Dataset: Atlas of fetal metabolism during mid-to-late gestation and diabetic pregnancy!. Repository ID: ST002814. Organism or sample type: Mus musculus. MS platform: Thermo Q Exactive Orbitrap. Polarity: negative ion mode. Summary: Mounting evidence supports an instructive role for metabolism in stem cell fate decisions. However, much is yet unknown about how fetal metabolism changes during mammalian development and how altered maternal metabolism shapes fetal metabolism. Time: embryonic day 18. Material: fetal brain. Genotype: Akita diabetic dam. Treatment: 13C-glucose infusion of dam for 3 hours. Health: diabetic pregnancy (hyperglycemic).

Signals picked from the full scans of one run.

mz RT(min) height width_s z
223.037 4.18 1.1e5 32 -
404.128 4.18 9.7e4 29 -
73.028 4.18 8.7e4 90 -
412.102 4.18 7.6e4 16 -
265.042 4.18 6.6e4 32 -
219.040 4.18 5.4e4 29 -
425.117 4.18 5.3e4 29 -
454.147 4.18 5.2e4 26 -
93.034 4.18 5.2e4 19 -
253.085 4.18 4.6e4 268 -
99.007 4.18 3.9e4 61 -
410.154 4.18 3.3e4 19 -
235.080 4.18 2.7e4 35 -
91.041 4.18 2.6e4 32 -
166.060 4.18 2.6e4 132 -
301.138 4.18 2.5e4 83 -
327.042 4.18 2.4e4 19 -
411.106 4.18 2.3e4 42 -
287.988 4.18 2.2e4 19 -
305.035 4.18 2.1e4 22 -
123.054 4.18 2.0e4 91 -
230.113 4.18 1.5e4 29 -
375.157 4.18 1.3e4 32 -
234.096 4.18 1.2e4 38 -
89.034 4.24 2.1e5 29 -
135.064 4.24 2.0e5 36 -
217.033 4.24 1.9e5 32 -
92.042 4.24 1.7e5 16 -
89.046 4.24 1.3e5 32 -
90.036 4.24 8.4e4 19 -
92.044 4.24 8.4e4 26 -
174.039 4.24 6.4e4 32 -
413.165 4.24 5.0e4 29 -
184.966 4.24 5.0e4 67 -
270.974 4.24 4.0e4 29 -
481.190 4.24 4.0e4 22 -
231.097 4.24 3.2e4 42 -
267.058 4.24 2.5e4 29 -
233.082 4.24 1.7e4 16 -
89.035 4.29 1.3e5 23 -
92.036 4.29 1.2e5 35 -
435.086 4.29 7.8e4 35 -
111.007 4.29 5.0e4 87 -
192.066 4.29 4.1e4 16 -
110.034 4.29 3.4e4 48 -
278.068 4.29 2.9e4 45 -
166.955 4.29 2.5e4 171 -
262.143 4.29 1.6e4 177 -
199.059 4.29 1.5e4 26 -
94.048 4.34 1.3e5 29 -
88.999 4.34 1.1e5 16 -
157.011 4.34 8.2e4 29 -
130.049 4.34 6.7e4 16 -
145.012 4.34 6.0e4 42 -
279.037 4.34 5.4e4 32 -
93.045 4.34 3.7e4 29 -
291.994 4.34 3.0e4 29 -
324.072 4.34 3.0e4 19 -
210.079 4.34 2.8e4 274 -
217.051 4.34 2.3e4 29 -
197.004 4.34 2.1e4 26 -
169.121 4.34 1.5e4 54 -
264.159 4.34 1.5e4 26 -
209.089 4.34 1.3e4 42 -
336.896 4.34 1.2e4 26 -
398.085 4.40 1.2e5 19 -
226.081 4.40 8.7e4 32 -
182.971 4.40 6.5e4 238 -
151.993 4.40 5.0e4 9 -
92.045 4.40 5.0e4 26 -
130.080 4.40 4.7e4 9 -
152.006 4.40 4.5e4 23 -
374.154 4.40 4.1e4 19 -
346.117 4.40 4.0e4 29 -
130.092 4.40 4.0e4 29 -
174.075 4.40 3.5e4 45 -
142.085 4.40 2.8e4 51 -
213.975 4.40 2.4e4 19 -
166.064 4.40 1.9e4 281 -
250.143 4.40 1.8e4 224 -
155.044 4.40 1.7e4 29 -
169.016 4.45 1.1e5 32 -
173.982 4.45 9.6e4 29 -
342.011 4.45 8.1e4 26 -
372.103 4.45 7.6e4 19 1
363.088 4.45 7.1e4 29 -
325.965 4.45 6.7e4 26 -
130.101 4.45 4.9e4 23 -
205.089 4.45 2.9e4 42 -
184.071 4.45 2.6e4 32 -
106.979 4.45 2.3e4 32 -
326.017 4.45 1.7e4 26 -
143.010 4.45 1.5e4 13 -
117.035 4.45 1.2e4 38 -
89.014 4.50 2.0e5 22 -
207.076 4.50 1.6e5 26 1
130.091 4.50 4.8e4 32 -
153.000 4.50 4.5e4 32 -
370.090 4.50 2.5e4 16 -
144.043 4.50 2.2e4 29 -
151.038 4.50 2.1e4 35 -
235.038 4.50 1.8e4 19 -
256.092 4.50 1.8e4 48 -
152.997 4.50 1.7e4 19 -
220.091 4.56 1.8e5 32 1
322.112 4.56 1.8e5 32 1
218.084 4.56 1.1e5 35 -
308.071 4.56 8.4e4 19 -
236.978 4.56 7.0e4 16 -
130.069 4.56 5.4e4 35 -
130.080 4.56 5.3e4 16 -
267.082 4.56 4.4e4 19 -
150.015 4.56 4.0e4 29 -
130.090 4.56 4.0e4 35 -
131.082 4.56 2.8e4 38 -
196.071 4.56 2.6e4 32 -
265.118 4.56 2.1e4 48 -
142.994 4.56 1.7e4 42 -
219.088 4.61 1.2e5 32 -
131.043 4.61 1.2e5 32 -
236.003 4.61 1.1e5 32 -
146.964 4.61 8.2e4 16 -
411.124 4.61 6.8e4 35 -
235.952 4.61 5.8e4 22 -
270.100 4.61 5.1e4 26 -
273.075 4.61 3.6e4 26 -
339.121 4.61 3.1e4 32 -
280.077 4.61 2.9e4 19 -
281.097 4.61 2.6e4 16 -
444.195 4.61 2.4e4 26 -
130.075 4.61 2.3e4 26 -
184.932 4.61 2.3e4 265 -
447.207 4.61 2.2e4 32 -
130.125 4.61 1.9e4 42 -
151.988 4.61 1.8e4 19 -
128.018 4.61 1.6e4 22 -
138.986 4.61 1.3e4 35 -
160.096 4.67 9.3e4 35 -
132.047 4.67 4.9e4 35 -
386.118 4.67 3.9e4 32 -
348.089 4.67 3.8e4 26 -
310.095 4.67 3.5e4 32 -
182.047 4.67 3.4e4 26 -
300.118 4.67 2.3e4 23 -
253.030 4.67 2.1e4 45 -
160.947 4.67 1.8e4 80 -
148.049 4.72 9.1e4 22 -
156.011 4.72 8.8e4 29 -
158.117 4.72 6.6e4 35 -
144.973 4.72 5.9e4 114 -
264.107 4.72 5.6e4 35 -
130.080 4.72 5.3e4 32 -
301.998 4.72 3.7e4 35 -
152.022 4.72 3.4e4 32 -
308.079 4.72 2.8e4 35 -
250.066 4.72 2.5e4 22 -
184.096 4.72 2.1e4 35 -
204.113 4.72 2.0e4 29 -
179.065 4.72 1.9e4 19 -
266.114 4.72 1.9e4 23 -
136.005 4.72 1.9e4 23 -
160.123 4.72 1.9e4 19 -
236.058 4.72 1.5e4 22 -
253.048 4.77 1.3e5 32 -
280.084 4.77 8.9e4 32 -
202.107 4.77 7.3e4 38 -
198.053 4.77 5.6e4 29 -
130.102 4.77 4.9e4 29 -
176.055 4.77 4.8e4 32 -
157.015 4.77 4.8e4 29 -
127.049 4.77 4.6e4 26 -
130.081 4.77 3.6e4 35 -
182.895 4.77 3.2e4 35 -
189.086 4.77 2.9e4 29 -
388.134 4.77 2.8e4 26 -
158.018 4.77 2.7e4 26 -
392.110 4.77 2.7e4 16 -
342.120 4.77 2.0e4 13 -
185.091 4.77 1.8e4 16 -
418.180 4.77 1.7e4 67 -
316.114 4.77 1.6e4 19 -
200.102 4.77 1.4e4 16 -
195.042 4.82 1.7e5 29 1
188.034 4.82 8.5e4 22 -
130.070 4.82 4.1e4 16 -
390.131 4.82 3.0e4 35 -
190.081 4.82 2.7e4 22 -
390.113 4.82 2.7e4 22 -
283.131 4.82 2.7e4 25 -
232.024 4.82 2.5e4 19 -
248.078 4.82 2.4e4 161 -
361.148 4.82 2.3e4 168 -
310.128 4.82 2.2e4 86 -
231.022 4.82 2.1e4 22 -
233.020 4.82 2.1e4 13 -
139.049 4.82 1.8e4 22 -
77.013 4.82 1.3e4 32 -
100.002 4.82 1.3e4 23 -
256.057 4.82 1.2e4 19 -
150.038 4.88 1.9e5 22 1
